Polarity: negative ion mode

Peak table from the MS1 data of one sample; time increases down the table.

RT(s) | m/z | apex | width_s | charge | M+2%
931 | 637.132 | 1.2e1 | 2 | - | -
931 | 297.782 | 1.0e1 | 3 | - | -
931 | 283.784 | 1.2e1 | 3 | - | -
931 | 206.826 | 7.1e0 | 3 | - | -
932 | 210.816 | 2.0e1 | 4 | - | -
932 | 263.164 | 1.8e1 | 5 | - | -
932 | 184.856 | 1.7e1 | 9 | - | -
933 | 208.822 | 2.3e1 | 6 | - | -
933 | 628.411 | 8.1e0 | 3 | - | -
933 | 925.229 | 2.4e1 | 5 | - | -
933 | 639.503 | 1.2e1 | 6 | - | -
934 | 201.855 | 2.6e1 | 4 | - | -
934 | 234.818 | 2.2e1 | 5 | - | -
934 | 769.533 | 7.1e0 | 4 | - | -
934 | 414.682 | 5.6e0 | 4 | - | -
934 | 276.785 | 1.5e1 | 5 | - | -
934 | 173.871 | 6.1e0 | 4 | - | -
935 | 492.102 | 1.9e1 | 5 | - | -
935 | 310.743 | 1.6e1 | 5 | - | -
935 | 785.426 | 1.0e1 | 3 | - | -
935 | 136.892 | 4.2e1 | 19 | - | -
935 | 213.864 | 6.1e0 | 5 | - | -
935 | 492.606 | 5.1e0 | 4 | - | -
936 | 114.933 | 3.7e1 | 21 | - | -
936 | 714.163 | 1.8e1 | 18 | - | -
936 | 308.751 | 2.3e1 | 7 | - | -
936 | 198.866 | 1.2e1 | 5 | - | -
936 | 109.940 | 7.1e0 | 5 | - | -
937 | 125.927 | 4.9e1 | 34 | - | -
937 | 406.264 | 3.4e1 | 6 | - | -
937 | 712.495 | 1.0e1 | 4 | - | -
937 | 123.903 | 1.5e1 | 10 | - | -
938 | 216.852 | 4.7e1 | 2 | 1 | -
938 | 485.274 | 3.0e1 | 8 | - | -
939 | 113.925 | 3.7e1 | 40 | - | -
939 | 118.902 | 1.4e1 | 8 | - | -
939 | 102.945 | 1.0e1 | 6 | - | -
940 | 325.183 | 3.8e1 | 8 | - | -
940 | 925.216 | 2.2e1 | 4 | - | -
940 | 197.853 | 1.8e1 | 3 | - | -
940 | 387.692 | 1.0e1 | 4 | - | -
941 | 201.853 | 2.4e1 | 7 | - | -
941 | 306.751 | 1.4e1 | 19 | - | -
942 | 683.461 | 2.9e1 | 8 | - | -
942 | 308.745 | 1.7e1 | 2 | - | -
943 | 685.479 | 2.0e1 | 5 | - | -
943 | 169.870 | 1.0e1 | 4 | - | -
943 | 272.783 | 2.6e1 | 3 | - | -
943 | 160.837 | 1.4e1 | 5 | - | -
944 | 505.187 | 1.2e1 | 3 | - | -
944 | 216.851 | 5.1e1 | 3 | - | -
944 | 274.785 | 2.4e1 | 4 | - | -
945 | 234.817 | 2.6e1 | 6 | - | -
945 | 407.258 | 1.6e1 | 4 | - | -
945 | 126.930 | 1.0e1 | 9 | - | -
945 | 172.864 | 8.1e0 | 4 | - | -
945 | 214.863 | 8.1e0 | 5 | - | -
945 | 208.825 | 2.2e1 | 17 | - | -
945 | 198.864 | 1.7e1 | 4 | - | -
945 | 241.800 | 7.1e0 | 3 | - | -
946 | 494.092 | 1.4e1 | 4 | - | -
947 | 263.169 | 2.4e1 | 4 | - | -
947 | 197.808 | 1.8e1 | 12 | - | -
948 | 202.856 | 1.2e1 | 7 | - | -
948 | 197.860 | 9.8e0 | 4 | - | -
948 | 182.872 | 8.2e0 | 5 | - | -
948 | 136.893 | 5.0e1 | 9 | - | -
948 | 272.792 | 1.6e1 | 4 | - | -
949 | 184.860 | 3.0e1 | 10 | - | -
949 | 599.373 | 1.4e1 | 3 | - | -
949 | 162.838 | 1.2e1 | 10 | - | -
949 | 627.401 | 9.1e0 | 4 | - | -
949 | 614.426 | 8.6e0 | 3 | - | -
949 | 325.181 | 3.7e1 | 5 | - | -
949 | 683.448 | 2.9e1 | 5 | - | -
949 | 308.750 | 2.1e1 | 5 | - | -
949 | 465.322 | 2.0e1 | 5 | - | -
949 | 236.816 | 1.3e1 | 4 | - | -
949 | 439.314 | 1.1e1 | 3 | - | -
950 | 299.775 | 1.5e1 | 5 | - | -
950 | 162.834 | 1.3e1 | 5 | - | -
950 | 189.850 | 9.5e0 | 8 | - | -
950 | 357.156 | 2.4e1 | 7 | - | -
950 | 310.738 | 1.3e1 | 4 | - | -
950 | 429.080 | 1.2e1 | 4 | - | -
951 | 198.861 | 1.9e1 | 5 | - | -
951 | 118.898 | 1.8e1 | 13 | - | -
951 | 713.172 | 3.2e1 | 16 | - | -
952 | 176.856 | 1.6e1 | 6 | - | -
952 | 123.899 | 1.1e1 | 4 | - | -
952 | 216.851 | 4.5e1 | 9 | - | -
952 | 657.406 | 1.5e1 | 4 | - | -
953 | 234.814 | 2.8e1 | 6 | - | -
953 | 457.303 | 1.3e1 | 4 | - | -
953 | 283.782 | 1.3e1 | 4 | - | -
954 | 160.918 | 8.1e0 | 3 | - | -
954 | 173.873 | 7.1e0 | 4 | - | -
954 | 102.937 | 2.1e1 | 5 | - | -
955 | 325.181 | 4.1e1 | 4 | - | -
955 | 197.811 | 2.5e1 | 3 | - | -
955 | 141.930 | 8.4e0 | 5 | - | -
955 | 683.478 | 3.5e1 | 8 | - | -
955 | 274.788 | 1.8e1 | 3 | - | -
955 | 684.471 | 1.4e1 | 4 | - | -
955 | 183.859 | 1.3e1 | 4 | - | -
956 | 101.933 | 4.3e1 | 7 | - | -
956 | 505.200 | 6.1e0 | 4 | - | -
956 | 469.309 | 1.8e1 | 5 | - | -
957 | 368.972 | 1.1e1 | 4 | - | -
957 | 141.922 | 8.0e0 | 6 | - | -
957 | 234.820 | 3.6e1 | 6 | - | -
957 | 208.827 | 1.6e1 | 4 | - | -
957 | 222.843 | 1.2e1 | 5 | - | -
958 | 125.929 | 4.6e1 | 16 | - | -
958 | 136.892 | 4.2e1 | 30 | - | -
958 | 310.742 | 1.1e1 | 8 | - | -
959 | 184.862 | 3.1e1 | 17 | - | -
959 | 118.924 | 2.0e1 | 5 | - | -
959 | 197.807 | 2.8e1 | 6 | - | -
960 | 160.844 | 2.1e1 | 4 | - | -
960 | 397.229 | 8.1e0 | 6 | - | -
961 | 406.268 | 4.4e1 | 32 | - | -
961 | 395.285 | 2.7e1 | 3 | - | -
961 | 201.852 | 4.6e1 | 13 | - | -
962 | 144.924 | 3.5e1 | 14 | - | -
962 | 114.932 | 2.2e1 | 12 | - | -
962 | 355.156 | 9.1e0 | 4 | - | -
963 | 135.895 | 1.4e1 | 3 | - | -
964 | 234.815 | 4.2e1 | 7 | - | -
964 | 184.867 | 2.5e1 | 5 | - | -
964 | 185.867 | 8.1e0 | 4 | - | -
964 | 236.814 | 1.5e1 | 4 | - | -
964 | 569.347 | 1.2e1 | 6 | - | -
965 | 293.179 | 4.6e1 | 8 | - | -
965 | 521.321 | 1.7e1 | 7 | - | -
965 | 424.380 | 1.8e1 | 3 | - | -
965 | 308.746 | 1.5e1 | 5 | - | -
965 | 153.870 | 1.1e1 | 2 | - | -
965 | 475.316 | 8.9e0 | 4 | - | -
966 | 197.804 | 2.8e1 | 4 | - | -
966 | 709.469 | 1.5e1 | 5 | - | -
966 | 406.660 | 8.1e0 | 4 | - | -
967 | 234.821 | 3.3e1 | 4 | - | -
967 | 656.484 | 1.8e1 | 4 | - | -
967 | 222.836 | 1.2e1 | 6 | - | -
967 | 235.816 | 1.1e1 | 5 | - | -
967 | 101.930 | 4.5e1 | 29 | - | -
968 | 316.773 | 1.1e1 | 7 | - | -
968 | 339.205 | 1.3e1 | 4 | - | -
968 | 145.926 | 9.1e0 | 5 | - | -
969 | 162.838 | 2.6e1 | 13 | - | -
969 | 199.803 | 1.4e1 | 5 | - | -
969 | 613.422 | 1.2e1 | 3 | - | -
969 | 218.828 | 2.3e1 | 6 | - | -
969 | 926.227 | 2.2e1 | 6 | - | -
969 | 468.307 | 2.1e1 | 4 | - | -
969 | 901.653 | 1.5e1 | 5 | - | -
970 | 118.930 | 1.6e1 | 6 | - | -
970 | 805.207 | 6.1e0 | 6 | - | -
971 | 713.167 | 3.0e1 | 8 | - | -
971 | 201.856 | 3.0e1 | 11 | - | -
971 | 641.427 | 2.1e1 | 4 | - | -
971 | 169.880 | 8.7e0 | 3 | - | -
971 | 637.142 | 1.3e1 | 5 | - | -
972 | 467.307 | 3.4e1 | 5 | - | -
972 | 482.339 | 1.3e1 | 5 | - | -
972 | 185.870 | 1.1e1 | 4 | - | -
972 | 272.786 | 1.1e1 | 5 | - | -
972 | 153.868 | 1.1e1 | 5 | - | -
973 | 150.894 | 8.1e0 | 3 | - | -
973 | 222.846 | 1.2e1 | 4 | - | -
974 | 195.809 | 3.5e1 | 11 | - | -
974 | 114.936 | 2.4e1 | 4 | - | -
974 | 308.748 | 1.5e1 | 5 | - | -
974 | 492.096 | 1.0e1 | 6 | - | -
974 | 293.172 | 3.4e1 | 14 | - | -
975 | 637.154 | 1.1e1 | 5 | - | -
975 | 1002.243 | 1.1e1 | 6 | - | -
975 | 118.897 | 1.0e1 | 5 | - | -
976 | 901.669 | 1.7e1 | 4 | - | -
976 | 692.518 | 9.2e0 | 6 | - | -
976 | 723.559 | 9.1e0 | 4 | - | -
976 | 926.219 | 2.4e1 | 5 | - | -
976 | 310.744 | 1.1e1 | 3 | - | -
977 | 341.716 | 9.1e0 | 6 | - | -
977 | 164.833 | 8.1e0 | 5 | - | -
977 | 199.802 | 3.0e1 | 7 | - | -
977 | 263.163 | 2.3e1 | 3 | - | -
977 | 407.264 | 1.9e1 | 7 | - | -
977 | 197.860 | 9.8e0 | 3 | - | -
977 | 903.657 | 9.7e0 | 8 | - | -
977 | 466.335 | 6.4e0 | 6 | - | -
978 | 197.807 | 4.3e1 | 14 | - | -
978 | 887.661 | 1.4e1 | 5 | - | -
978 | 202.856 | 1.3e1 | 4 | - | -
978 | 902.676 | 1.4e1 | 8 | - | -
979 | 453.325 | 3.0e1 | 4 | - | -
979 | 492.109 | 1.0e1 | 3 | - | -
979 | 186.865 | 5.1e0 | 7 | - | -
979 | 709.472 | 2.1e1 | 3 | - | -
980 | 125.926 | 2.6e1 | 7 | - | -
980 | 742.411 | 2.3e1 | 6 | - | -
980 | 184.864 | 2.3e1 | 6 | - | -
980 | 135.895 | 2.1e1 | 10 | - | -
980 | 198.862 | 1.6e1 | 5 | - | -
981 | 235.802 | 6.1e0 | 4 | - | -
981 | 685.486 | 4.7e1 | 9 | - | -
981 | 114.935 | 2.2e1 | 6 | - | -
981 | 699.475 | 1.2e1 | 5 | - | -
982 | 160.841 | 3.1e1 | 14 | - | -
982 | 925.216 | 3.0e1 | 6 | - | -
982 | 656.484 | 8.2e0 | 5 | - | -
982 | 234.819 | 4.1e1 | 22 | - | -
982 | 325.181 | 3.1e1 | 8 | - | -
982 | 123.903 | 1.1e1 | 15 | - | -
983 | 162.839 | 3.4e1 | 15 | - | -
983 | 263.162 | 2.9e1 | 9 | - | -
983 | 184.859 | 2.2e1 | 7 | - | -
983 | 667.503 | 2.0e1 | 4 | - | -
983 | 686.497 | 1.6e1 | 4 | - | -
983 | 613.400 | 1.5e1 | 4 | - | -
983 | 164.838 | 1.1e1 | 5 | - | -
983 | 927.192 | 8.1e0 | 5 | - | -
983 | 125.930 | 2.1e1 | 5 | - | -
983 | 695.467 | 9.1e0 | 6 | - | -
984 | 218.821 | 2.6e1 | 5 | - | -
984 | 485.352 | 1.5e1 | 3 | - | -
984 | 711.487 | 8.1e0 | 5 | - | -
984 | 406.268 | 4.7e1 | 18 | 1 | -
984 | 481.315 | 2.4e1 | 4 | - | -
984 | 453.327 | 1.4e1 | 3 | - | -
984 | 132.869 | 1.2e1 | 17 | - | -
984 | 449.322 | 6.1e0 | 6 | - | -
985 | 433.322 | 1.0e1 | 5 | - | -
985 | 150.891 | 8.1e0 | 4 | - | -
985 | 425.353 | 2.2e1 | 5 | - | -
985 | 294.178 | 8.1e0 | 3 | - | -
985 | 557.410 | 7.1e0 | 5 | - | -
985 | 308.743 | 7.1e0 | 5 | - | -
985 | 327.277 | 6.4e0 | 5 | - | -
986 | 184.865 | 2.3e1 | 4 | - | -
986 | 691.541 | 1.6e1 | 5 | - | -
986 | 135.899 | 1.6e1 | 2 | - | -
987 | 805.608 | 1.0e1 | 3 | - | -
987 | 195.808 | 3.2e1 | 14 | - | -
987 | 256.086 | 5.1e0 | 7 | - | -
988 | 757.409 | 4.1e1 | 3 | - | -
988 | 325.177 | 2.9e1 | 5 | - | -
988 | 926.205 | 2.1e1 | 4 | - | -
988 | 637.150 | 1.4e1 | 13 | - | -
988 | 846.615 | 7.1e0 | 6 | - | -
989 | 709.574 | 1.2e1 | 5 | - | -
989 | 759.389 | 9.1e0 | 4 | - | -
989 | 297.732 | 7.1e0 | 7 | - | -
990 | 713.178 | 3.3e1 | 9 | - | -
990 | 902.668 | 2.8e1 | 7 | - | -
990 | 407.266 | 1.7e1 | 5 | - | -
990 | 326.184 | 7.1e0 | 5 | - | -
991 | 613.455 | 4.6e1 | 3 | - | -
991 | 691.515 | 1.2e1 | 3 | - | -
992 | 195.805 | 3.0e1 | 8 | - | -
992 | 176.844 | 8.1e0 | 6 | - | -
992 | 713.486 | 3.1e1 | 5 | - | -
992 | 144.925 | 2.8e1 | 5 | - | -
993 | 120.995 | 3.6e1 | 5 | - | -
993 | 160.840 | 2.5e1 | 12 | - | -
993 | 513.281 | 1.8e1 | 3 | - | -
993 | 927.207 | 1.4e1 | 4 | - | -
994 | 901.667 | 4.6e1 | 14 | - | -
994 | 669.463 | 3.6e1 | 4 | - | -
994 | 711.490 | 2.5e1 | 4 | - | -
994 | 184.863 | 2.1e1 | 7 | - | -
994 | 627.414 | 1.1e1 | 4 | - | -
994 | 232.820 | 7.1e0 | 4 | - | -
995 | 199.847 | 5.1e1 | 4 | - | -
995 | 683.485 | 5.1e1 | 4 | - | -
995 | 263.162 | 3.1e1 | 8 | - | -
995 | 201.852 | 2.5e1 | 6 | - | -
995 | 887.673 | 1.7e1 | 10 | - | -
995 | 916.654 | 7.1e0 | 7 | - | -
996 | 135.895 | 2.5e1 | 8 | - | -
996 | 195.812 | 2.8e1 | 4 | - | -
996 | 425.111 | 1.0e1 | 4 | - | -
997 | 201.856 | 2.5e1 | 6 | - | -
997 | 339.197 | 2.0e1 | 5 | - | -
998 | 164.843 | 8.1e0 | 4 | - | -
998 | 468.354 | 2.8e1 | 4 | - | -
998 | 118.899 | 1.5e1 | 20 | - | -
998 | 585.366 | 1.4e1 | 3 | - | -
998 | 835.681 | 5.1e0 | 3 | - | -
999 | 713.464 | 4.4e1 | 6 | - | -
999 | 692.524 | 1.2e1 | 3 | - | -
999 | 183.857 | 7.9e0 | 4 | - | -
999 | 326.187 | 6.1e0 | 5 | - | -
1000 | 101.931 | 4.3e1 | 32 | - | -
1000 | 715.143 | 7.1e0 | 5 | - | -
1000 | 123.902 | 6.2e0 | 5 | - | -
1000 | 724.555 | 6.1e0 | 4 | - | -
1000 | 805.604 | 1.9e1 | 5 | - | -
1001 | 685.500 | 1.6e1 | 3 | - | -
1001 | 118.929 | 1.6e1 | 4 | - | -
1001 | 667.502 | 1.5e1 | 4 | - | -
1001 | 150.890 | 8.1e0 | 10 | - | -
1001 | 137.891 | 7.1e0 | 5 | - | -
1001 | 805.160 | 5.1e0 | 4 | - | -
1002 | 114.931 | 1.2e1 | 9 | - | -
1002 | 102.930 | 1.1e1 | 6 | - | -
1002 | 120.993 | 7.1e0 | 5 | - | -
1002 | 795.426 | 1.3e1 | 5 | - | -
1002 | 655.494 | 9.1e0 | 6 | - | -
1003 | 135.894 | 2.1e1 | 4 | - | -
1003 | 182.987 | 1.6e1 | 11 | - | -
1003 | 523.351 | 1.3e1 | 3 | - | -
1003 | 1001.232 | 1.2e1 | 8 | - | -
1003 | 120.893 | 5.1e0 | 3 | - | -
1003 | 925.224 | 4.0e1 | 4 | - | -
1003 | 452.325 | 3.3e1 | 5 | - | -
1003 | 637.144 | 1.3e1 | 4 | - | -
1003 | 927.225 | 1.1e1 | 5 | - | -
1003 | 614.410 | 6.1e0 | 5 | - | -
1004 | 277.136 | 1.5e1 | 7 | - | -
1004 | 714.166 | 1.2e1 | 5 | - | -
1004 | 656.484 | 5.1e0 | 5 | - | -
1004 | 902.676 | 2.2e1 | 5 | - | -
1004 | 627.429 | 1.2e1 | 6 | - | -
1004 | 931.624 | 9.1e0 | 4 | - | -
1005 | 339.194 | 1.9e1 | 8 | - | -
1005 | 789.207 | 1.5e1 | 4 | - | -
1005 | 692.536 | 1.0e1 | 4 | - | -
1005 | 202.857 | 9.1e0 | 5 | - | -
1005 | 485.282 | 2.9e1 | 8 | - | -
1005 | 887.690 | 1.0e1 | 3 | - | -
1006 | 423.322 | 3.5e1 | 3 | - | -
1006 | 195.807 | 1.4e1 | 5 | - | -
1007 | 263.160 | 2.8e1 | 11 | - | -
1007 | 737.586 | 6.3e0 | 5 | - | -
1007 | 113.924 | 4.8e1 | 55 | - | -
1007 | 197.802 | 1.7e1 | 5 | - | -
1007 | 264.158 | 9.1e0 | 5 | - | -
1008 | 915.597 | 4.8e1 | 4 | - | -
1008 | 572.426 | 3.2e1 | 4 | - | -
1008 | 684.501 | 2.1e1 | 7 | - | -
1008 | 135.895 | 1.6e1 | 3 | - | -
1008 | 705.495 | 1.1e1 | 6 | - | -
1008 | 711.433 | 4.5e0 | 4 | - | -
1009 | 495.306 | 2.5e1 | 5 | - | -
1009 | 395.257 | 1.0e1 | 5 | - | -
1010 | 572.414 | 2.6e1 | 4 | - | -
1010 | 184.861 | 2.3e1 | 19 | - | -
1010 | 102.934 | 1.0e1 | 6 | - | -
1010 | 485.278 | 3.3e1 | 11 | - | -
1010 | 220.826 | 1.5e1 | 4 | - | -
1010 | 162.839 | 1.2e1 | 6 | - | -
1010 | 789.524 | 1.0e1 | 4 | - | -
1011 | 201.857 | 3.2e1 | 12 | - | -
1011 | 325.178 | 3.0e1 | 12 | - | -
1011 | 466.343 | 1.5e1 | 3 | - | -
1011 | 125.929 | 9.1e0 | 5 | - | -
1012 | 383.186 | 2.1e1 | 6 | - | -
1012 | 685.486 | 1.5e1 | 5 | - | -
1012 | 114.933 | 9.2e0 | 5 | - | -
1013 | 407.265 | 1.7e1 | 3 | - | -
1013 | 485.269 | 2.6e1 | 5 | - | -
1013 | 573.427 | 1.5e1 | 7 | - | -
1014 | 218.822 | 3.7e1 | 15 | - | -
1014 | 132.897 | 9.5e0 | 6 | - | -
1014 | 176.842 | 7.1e0 | 9 | - | -
1014 | 465.333 | 3.7e1 | 8 | - | -
1014 | 901.646 | 1.7e1 | 3 | - | -
1014 | 715.184 | 1.1e1 | 2 | - | -
1014 | 132.869 | 9.0e0 | 8 | - | -
1015 | 201.853 | 2.1e1 | 5 | - | -
1015 | 684.510 | 1.6e1 | 5 | - | -
1015 | 339.198 | 1.5e1 | 8 | - | -
1015 | 486.279 | 1.0e1 | 3 | - | -
1015 | 1002.280 | 9.1e0 | 4 | - | -
1015 | 353.307 | 5.1e0 | 4 | - | -
1015 | 293.177 | 2.1e1 | 6 | - | -
1015 | 198.858 | 1.4e1 | 6 | - | -
1016 | 118.901 | 2.0e1 | 7 | - | -
1016 | 713.157 | 3.2e1 | 5 | - | -
1016 | 691.532 | 2.1e1 | 7 | - | -
1016 | 216.846 | 1.1e1 | 3 | - | -
1017 | 234.820 | 4.1e1 | 7 | - | -
1017 | 202.859 | 1.2e1 | 3 | - | -
1017 | 465.345 | 2.2e1 | 4 | - | -
1017 | 637.137 | 1.3e1 | 8 | - | -
1017 | 459.314 | 1.2e1 | 4 | - | -
1017 | 138.898 | 5.1e0 | 6 | - | -
1018 | 929.683 | 1.0e1 | 5 | - | -
1018 | 150.891 | 1.0e1 | 4 | - | -
1018 | 725.527 | 8.5e0 | 4 | - | -
1018 | 696.513 | 1.2e1 | 4 | - | -
1019 | 714.171 | 1.7e1 | 6 | - | -
1019 | 533.462 | 1.0e1 | 4 | - | -
1019 | 710.570 | 7.3e0 | 4 | - | -
1019 | 118.929 | 1.3e1 | 5 | - | -
1019 | 749.495 | 8.6e0 | 8 | - | -
1020 | 407.265 | 1.7e1 | 3 | - | -
1020 | 764.573 | 9.1e0 | 3 | - | -
